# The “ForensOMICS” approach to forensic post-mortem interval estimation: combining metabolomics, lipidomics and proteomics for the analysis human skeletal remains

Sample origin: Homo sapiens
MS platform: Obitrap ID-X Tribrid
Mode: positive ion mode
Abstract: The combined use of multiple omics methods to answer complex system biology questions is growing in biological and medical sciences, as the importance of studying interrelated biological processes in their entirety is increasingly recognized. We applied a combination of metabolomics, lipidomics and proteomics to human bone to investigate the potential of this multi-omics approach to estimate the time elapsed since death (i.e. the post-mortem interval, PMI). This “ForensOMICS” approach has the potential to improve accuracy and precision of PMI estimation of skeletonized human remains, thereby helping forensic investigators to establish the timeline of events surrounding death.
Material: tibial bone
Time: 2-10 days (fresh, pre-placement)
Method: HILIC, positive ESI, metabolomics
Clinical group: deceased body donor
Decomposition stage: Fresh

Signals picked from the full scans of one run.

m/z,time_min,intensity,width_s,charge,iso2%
480.3439,3.69,8.7e4,6,1,-
122.0709,3.69,8.0e4,5,-,-
172.1076,3.69,8.0e4,5,-,-
188.1276,3.69,7.2e4,7,-,-
157.1331,3.69,7.0e4,5,-,-
173.4605,3.70,2.1e5,3,-,-
511.8213,3.70,2.1e5,7,-,-
527.8430,3.70,1.9e5,7,-,-
307.1369,3.70,1.6e5,5,-,-
177.9667,3.70,1.2e5,9,-,-
525.2869,3.70,1.1e5,9,-,-
225.1228,3.70,9.5e4,6,-,-
206.1745,3.70,7.7e4,4,-,-
541.2609,3.70,6.0e4,9,-,-
437.2350,3.71,2.0e5,8,-,-
158.1284,3.71,1.6e5,5,-,-
497.2351,3.71,7.8e4,5,-,-
569.3130,3.71,6.2e4,9,-,-
252.0949,3.72,1.2e5,5,-,-
285.1550,3.72,9.5e4,7,-,-
343.2082,3.72,7.5e4,5,-,-
211.1435,3.72,5.9e4,11,-,-
141.0654,3.73,3.8e5,5,-,-
114.1022,3.73,3.4e5,4,-,-
244.1285,3.73,1.5e5,5,-,-
308.1210,3.73,1.4e5,5,-,-
115.0750,3.73,7.6e4,5,-,-
169.1331,3.73,7.5e4,15,-,-
254.1122,3.73,7.4e4,11,-,-
175.1201,3.73,7.3e4,5,-,-
636.4448,3.73,7.2e4,3,-,-
310.1369,3.73,6.0e4,5,-,-
494.8109,3.74,2.7e5,3,1,-
286.1391,3.74,1.3e5,5,-,-
205.9616,3.74,1.1e5,10,-,-
269.1125,3.74,9.6e4,5,-,-
522.3545,3.74,7.0e4,6,-,-
492.8155,3.74,6.4e4,5,-,-
363.1633,3.74,6.3e4,11,-,-
128.0702,3.75,8.9e4,5,-,-
135.0913,3.76,1.4e5,5,-,-
314.1703,3.76,1.2e5,8,-,-
385.2080,3.76,6.1e4,6,-,-
240.1337,3.77,1.3e5,9,-,-
236.0912,3.77,7.6e4,5,-,-
150.0770,3.77,7.1e4,5,-,-
256.1286,3.79,1.1e5,18,-,-
242.1130,3.80,1.2e5,30,-,-
279.1058,3.80,6.1e4,4,-,-
667.3073,3.82,7.9e4,6,1,-
166.0971,3.83,4.1e5,5,1,-
712.0054,3.83,4.0e5,16,-,-
778.0441,3.83,2.2e5,13,-,-
152.1066,3.83,2.1e5,5,-,-
731.4570,3.83,2.0e5,8,-,-
186.1232,3.83,1.9e5,4,-,-
578.4124,3.83,1.6e5,3,-,-
682.9976,3.83,1.3e5,18,-,-
865.5946,3.83,1.2e5,3,-,-
511.3263,3.83,1.1e5,11,-,-
570.4564,3.83,1.0e5,19,-,-
843.5810,3.83,1.0e5,20,1,-
506.3917,3.83,1.0e5,11,-,-
636.7787,3.83,1.0e5,5,3,-
469.3602,3.83,1.0e5,10,-,-
524.7076,3.83,1.0e5,9,-,-
524.4512,3.83,9.2e4,12,-,-
389.2573,3.83,8.8e4,10,-,-
880.6131,3.83,8.7e4,5,-,-
539.7177,3.83,8.2e4,4,-,-
646.9688,3.83,8.1e4,6,-,-
493.2920,3.83,7.8e4,6,-,-
565.3593,3.83,7.6e4,19,-,-
227.1021,3.83,7.4e4,11,-,-
614.4824,3.83,7.3e4,13,-,-
121.9658,3.83,6.7e4,28,-,-
727.5242,3.83,6.4e4,2,-,-
833.6376,3.83,6.4e4,21,-,-
238.1178,3.83,6.3e4,8,-,-
668.9822,3.83,6.2e4,13,3,-
423.7765,3.83,6.1e4,10,-,-
776.4844,3.83,6.1e4,8,-,-
436.3991,3.83,6.0e4,19,-,-
252.1588,3.83,6.0e4,4,-,-
902.6261,3.83,5.9e4,16,-,-
511.3020,3.84,7.6e4,6,-,-
607.4285,3.85,1.6e5,7,-,-
583.0743,3.85,1.2e5,5,-,-
110.0597,3.85,1.0e5,5,-,-
145.1331,3.85,9.0e4,5,-,-
254.1493,3.85,6.3e4,8,-,-
426.2344,3.85,6.3e4,5,-,-
249.0840,3.85,6.1e4,11,-,-
553.0194,3.85,5.9e4,9,-,-
214.1181,3.86,7.7e4,8,-,-
217.1541,3.87,1.1e5,6,-,-
343.1971,3.87,9.9e4,6,-,-
373.1718,3.87,6.8e4,6,-,-
123.0913,3.87,6.8e4,7,-,-
142.0971,3.87,2.7e5,5,-,-
506.2599,3.87,2.0e5,5,1,-
353.1815,3.87,1.4e5,13,-,-
242.1493,3.87,1.3e5,6,-,-
428.2613,3.87,7.4e4,5,-,-
352.1975,3.87,7.1e4,4,-,-
142.1222,3.88,3.8e5,5,-,-
113.1070,3.88,3.1e5,5,-,-
244.1286,3.88,2.8e5,5,-,-
229.1177,3.88,2.1e5,10,-,-
125.1070,3.88,1.9e5,5,-,-
709.4440,3.88,1.9e5,11,-,-
712.5068,3.88,1.8e5,19,-,-
270.1442,3.88,1.5e5,6,-,-
646.4676,3.88,1.5e5,19,-,-
157.0968,3.88,1.4e5,5,-,-
415.2659,3.88,1.4e5,5,-,-
309.1529,3.88,1.3e5,6,-,-
528.4053,3.88,1.3e5,16,-,-
300.2011,3.88,1.3e5,7,-,-
207.1598,3.88,1.2e5,5,-,-
321.1546,3.88,1.1e5,6,-,-
334.2218,3.88,1.1e5,4,-,-
185.0916,3.88,1.0e5,9,-,-
721.5054,3.88,1.0e5,13,1,-
455.2610,3.88,1.0e5,5,-,-
445.2877,3.88,9.5e4,11,-,-
923.6363,3.88,9.1e4,11,-,-
815.0764,3.88,9.0e4,5,-,-
797.9975,3.88,9.0e4,4,-,-
538.3439,3.88,8.7e4,5,-,-
287.1707,3.88,8.7e4,6,-,-
583.4090,3.88,8.4e4,6,-,-
468.3887,3.88,8.3e4,10,-,-
393.1939,3.88,8.1e4,9,-,-
411.2235,3.88,8.1e4,13,-,-
108.0804,3.88,7.6e4,4,-,-
569.0677,3.88,7.2e4,3,-,-
178.1222,3.88,6.2e4,16,-,-
274.2735,3.88,6.1e4,8,-,-
968.1652,3.88,6.0e4,8,-,-
479.6428,3.88,6.0e4,10,-,-
550.9188,3.88,6.0e4,6,-,-
822.5722,3.88,5.9e4,10,-,-
112.0614,3.90,7.7e4,5,-,-
666.4676,3.90,6.0e4,14,-,-
226.1181,3.91,3.6e5,11,-,-
183.0760,3.91,2.7e5,5,-,-
209.0916,3.91,2.4e5,5,-,-
444.2449,3.91,1.6e5,7,1,-
457.2402,3.91,1.3e5,6,-,-
155.0812,3.91,9.5e4,7,-,-
343.1375,3.91,7.2e4,5,-,-
568.4770,3.91,6.9e4,14,-,-
708.5101,3.91,6.6e4,13,-,-
496.4202,3.91,6.4e4,21,-,-
252.1336,3.91,6.3e4,4,-,-
200.1025,3.92,2.5e5,6,-,-
146.1172,3.92,2.1e5,4,-,-
245.1602,3.92,6.9e4,7,-,-
201.1230,3.93,1.9e5,5,-,-
182.0920,3.93,1.2e5,6,-,-
139.0499,3.93,8.9e4,5,-,-
174.0869,3.94,2.7e5,5,-,-
251.0997,3.94,2.2e5,8,-,-
337.1478,3.94,6.1e4,9,-,-
366.1749,3.95,4.1e5,6,1,-
344.1926,3.95,2.2e5,5,1,-
418.2059,3.95,1.3e5,5,-,-
298.1392,3.95,1.3e5,7,-,-
418.1696,3.95,8.9e4,4,-,-
296.1218,3.95,8.7e4,11,-,-
203.0399,3.95,7.7e4,10,-,-
356.1925,3.95,7.2e4,6,-,-
402.2459,3.95,6.1e4,7,-,-
201.1593,3.96,3.3e5,5,-,-
113.0706,3.96,3.0e5,5,-,-
396.2238,3.96,2.2e5,5,1,-
378.1767,3.96,1.6e5,6,1,-
181.0579,3.96,1.4e5,5,-,-
140.0525,3.96,1.2e5,5,-,-
436.2164,3.96,1.1e5,6,-,-
320.1211,3.96,1.1e5,5,-,-
280.1264,3.96,1.1e5,5,-,-
307.1390,3.96,1.0e5,7,-,-
141.0655,3.96,1.0e5,5,-,-
361.1091,3.96,1.0e5,5,-,-
341.1816,3.96,7.6e4,6,-,-
389.2514,3.96,7.6e4,5,-,-
256.1651,3.96,7.6e4,4,-,-
309.1050,3.96,7.4e4,6,-,-
287.1231,3.96,6.8e4,10,-,-
365.1432,3.96,6.3e4,6,-,-
185.1393,3.97,3.6e5,5,-,-
228.1337,3.97,2.3e5,6,-,-
250.1157,3.97,1.3e5,5,-,-
300.1911,3.97,1.1e5,5,-,-
121.0393,3.97,1.0e5,5,-,-
429.2453,3.97,6.7e4,6,-,-
181.0967,3.97,5.9e4,12,-,-
198.1233,3.99,1.4e5,5,-,-
529.2974,3.99,6.1e4,4,-,-
199.1073,3.99,6.1e4,12,-,-
266.1105,4.00,3.5e5,5,1,-
534.3865,4.00,1.1e5,4,-,-
295.1372,4.00,9.2e4,5,-,-
131.0811,4.00,8.6e4,5,-,-
764.5474,4.00,7.3e4,5,-,-
555.8543,4.00,6.5e4,23,-,-
363.1637,4.00,6.0e4,5,-,-
404.1903,4.00,6.0e4,6,-,-
210.0845,4.00,5.9e4,4,-,-
293.2428,4.01,2.3e5,7,-,-
382.2084,4.01,9.3e4,7,-,-
226.0680,4.01,6.7e4,8,-,-
346.2584,4.01,6.3e4,8,-,-
383.0914,4.01,6.1e4,5,-,-
187.1260,4.02,6.2e4,29,-,-
103.0993,4.03,1.6e5,6,-,-
180.0875,4.05,1.6e5,5,-,-
836.5881,4.06,1.4e5,2,-,-
120.0804,4.06,1.0e5,3,-,-
102.1054,4.06,9.5e4,5,-,-
800.5587,4.06,9.1e4,2,-,-
653.4137,4.06,7.8e4,6,-,-
160.0987,4.08,3.3e5,5,-,-
471.7950,4.08,2.0e5,3,-,-
555.3125,4.08,8.9e4,7,-,-
415.2185,4.08,6.4e4,7,-,-
158.0244,4.09,2.1e5,5,-,-
597.7496,4.09,7.8e4,10,-,-
130.0903,4.09,7.1e4,5,-,-
153.0630,4.10,4.0e5,5,-,-
160.6803,4.11,2.7e5,3,-,-
141.1131,4.11,1.8e5,5,-,-
159.5383,4.12,2.7e5,5,-,-
112.0865,4.12,2.5e5,5,-,-
144.1128,4.12,2.3e5,5,-,-
161.1141,4.12,2.3e5,6,-,-
549.0610,4.12,1.2e5,9,-,-
700.5553,4.12,9.2e4,25,-,-
184.9851,4.12,8.6e4,5,-,-
732.4595,4.12,7.0e4,5,-,-
464.2985,4.14,9.3e4,4,3,-
274.1391,4.14,7.9e4,8,-,-
568.4765,4.14,7.5e4,5,-,-
246.1079,4.14,6.4e4,4,-,-
144.9817,4.15,3.4e5,65,-,-
300.1546,4.15,2.3e5,13,-,-
538.0096,4.15,1.6e5,7,3,-
753.4696,4.15,1.5e5,5,1,-
578.4122,4.15,1.4e5,5,-,-
268.0897,4.15,9.1e4,6,-,-
443.3396,4.15,6.4e4,13,-,-
814.0728,4.16,3.7e5,3,-,-
344.2275,4.16,3.3e5,43,-,-
513.3859,4.16,3.0e5,15,2,-
616.4570,4.16,2.9e5,32,2,-
283.1744,4.16,2.4e5,6,-,-
505.8903,4.16,2.3e5,13,2,-
328.1969,4.16,2.2e5,3,-,-
535.9007,4.16,2.1e5,9,-,-
249.1590,4.16,2.1e5,4,-,-
327.2005,4.16,2.0e5,5,-,-
491.3734,4.16,2.0e5,19,2,-
563.4018,4.16,1.8e5,16,3,-
143.0811,4.16,1.7e5,11,-,-
508.6589,4.16,1.6e5,6,-,-
577.3654,4.16,1.6e5,2,2,-
607.0935,4.16,1.6e5,8,-,-
665.9192,4.16,1.5e5,5,-,-
684.5605,4.16,1.4e5,24,1,-
879.6101,4.16,1.4e5,3,-,-
727.0239,4.16,1.4e5,10,-,-
696.4359,4.16,1.2e5,9,-,-
423.2749,4.16,1.2e5,7,2,-
539.3828,4.16,1.1e5,14,3,-
598.0845,4.16,1.1e5,2,-,-
384.2239,4.16,1.1e5,5,-,-
170.0919,4.16,1.1e5,6,-,-
622.1032,4.16,1.1e5,6,-,-
749.0370,4.16,1.1e5,13,-,-
740.4625,4.16,1.1e5,4,-,-
363.1654,4.16,1.0e5,9,-,-
775.9845,4.16,1.0e5,13,-,-
822.5623,4.16,1.0e5,5,-,-
817.6420,4.16,9.9e4,17,-,-
680.4755,4.16,9.5e4,5,-,-
266.1856,4.16,9.4e4,6,-,-
371.2275,4.16,8.8e4,9,-,-
480.4249,4.16,8.1e4,5,-,-
550.9182,4.16,7.9e4,2,-,-
510.3545,4.16,6.7e4,5,-,-
155.1175,4.16,6.6e4,7,-,-
588.2675,4.16,6.5e4,5,-,-
632.2934,4.16,6.5e4,5,-,-
332.3305,4.16,6.4e4,18,-,-
735.0218,4.16,6.4e4,6,-,-
282.1441,4.16,6.1e4,16,-,-
436.3993,4.16,6.0e4,5,-,-
778.0442,4.17,2.1e5,64,-,-
424.2186,4.17,1.7e5,6,-,-
483.3757,4.17,1.6e5,7,-,-
385.2081,4.17,1.4e5,7,-,-
463.2270,4.17,1.3e5,5,-,-
621.8932,4.17,1.2e5,3,-,-
599.8801,4.17,1.2e5,4,-,-
554.0579,4.17,1.1e5,18,3,-
213.1228,4.17,1.1e5,6,-,-
428.2495,4.17,1.1e5,6,-,-
322.1366,4.17,1.1e5,14,-,-
583.0738,4.17,1.0e5,3,-,-
611.3863,4.17,9.9e4,6,-,-
252.1336,4.17,9.8e4,4,-,-
793.0620,4.17,9.3e4,6,-,-
346.1392,4.17,9.3e4,7,-,-
771.0501,4.17,9.2e4,10,-,-
534.3867,4.17,9.0e4,31,-,-
568.3993,4.17,8.4e4,10,-,-
394.3521,4.17,8.1e4,69,-,-
820.0101,4.17,8.1e4,4,-,-
385.1480,4.17,7.8e4,5,-,-
406.2057,4.17,7.1e4,5,-,-
409.2191,4.17,6.7e4,3,-,-
213.1704,4.17,6.0e4,5,-,-
133.0314,4.18,3.6e5,5,-,-
253.1152,4.18,1.9e5,5,-,-
150.0579,4.18,1.7e5,5,-,-
113.1069,4.18,1.4e5,5,-,-
311.1705,4.18,1.1e5,5,-,-
441.2450,4.19,1.6e5,6,-,-
172.0398,4.19,8.5e4,5,-,-
407.1896,4.19,7.0e4,2,-,-
627.1002,4.19,6.5e4,6,-,-
154.0971,4.20,1.3e5,6,-,-
486.3026,4.20,6.4e4,6,-,-
467.2605,4.21,1.1e5,8,1,-
275.1020,4.21,8.6e4,5,-,-
247.1073,4.21,7.6e4,5,-,-
160.1328,4.22,1.4e5,5,-,-
158.1284,4.22,1.1e5,5,-,-
139.0474,4.22,8.3e4,5,-,-
669.3231,4.24,1.7e5,6,1,-
156.0764,4.24,1.5e5,6,-,-
489.2425,4.24,1.3e5,6,-,-
351.1635,4.26,1.6e5,8,-,-
329.1812,4.26,1.2e5,7,-,-
110.0597,4.26,1.1e5,6,-,-
315.1655,4.26,7.4e4,8,-,-
124.0866,4.27,3.9e5,5,-,-
312.1547,4.27,1.7e5,8,-,-
378.1748,4.27,1.5e5,6,-,-
365.1799,4.27,1.3e5,5,-,-
356.1923,4.27,7.7e4,6,-,-
325.1480,4.27,7.0e4,9,-,-
183.1123,4.27,6.2e4,9,-,-
144.0651,4.28,1.6e5,5,-,-
592.7527,4.28,1.5e5,15,-,-
568.7332,4.28,1.0e5,4,-,-
337.1480,4.28,8.6e4,8,-,-
479.3086,4.28,8.2e4,5,3,-
343.1971,4.28,7.3e4,7,-,-
294.1054,4.28,6.8e4,4,-,-
492.8156,4.28,6.4e4,21,-,-
114.1022,4.29,2.2e5,5,-,-
508.3750,4.29,2.0e5,6,1,-
567.3606,4.29,1.5e5,4,-,-
158.0920,4.29,1.5e5,5,-,-
477.2425,4.29,1.2e5,4,-,-
357.1763,4.29,1.1e5,6,-,-
565.3596,4.29,9.5e4,34,-,-
721.5052,4.29,8.8e4,8,-,-
266.1108,4.29,8.0e4,5,-,-
609.3860,4.29,7.8e4,32,-,-
865.5938,4.29,7.8e4,13,-,-
379.1587,4.29,7.7e4,5,-,-
470.2236,4.29,6.9e4,4,-,-
945.6500,4.29,6.6e4,5,-,-
844.5846,4.29,6.1e4,8,-,-
663.4525,4.29,6.1e4,18,-,-
184.1075,4.30,1.3e5,5,-,-
455.2609,4.30,9.3e4,5,-,-
238.1179,4.30,8.6e4,5,-,-
436.2162,4.30,7.9e4,8,-,-
278.1105,4.30,7.4e4,5,-,-
240.0949,4.30,7.0e4,7,-,-
284.1598,4.31,7.0e4,11,-,-
518.3201,4.32,1.1e5,7,-,-
214.1181,4.32,7.1e4,6,-,-
236.1000,4.33,9.9e4,5,-,-
252.0949,4.33,7.9e4,5,-,-
414.2344,4.33,7.5e4,10,-,-
115.0862,4.33,6.4e4,6,-,-
111.0913,4.35,9.5e4,8,-,-
173.4619,4.36,2.2e5,5,-,-
762.5317,4.36,1.5e5,7,-,-
532.2392,4.36,1.3e5,7,1,-
128.1066,4.36,1.0e5,5,-,-
305.1563,4.36,9.4e4,3,-,-
640.4023,4.36,8.9e4,7,-,-
804.4876,4.36,8.0e4,4,-,-
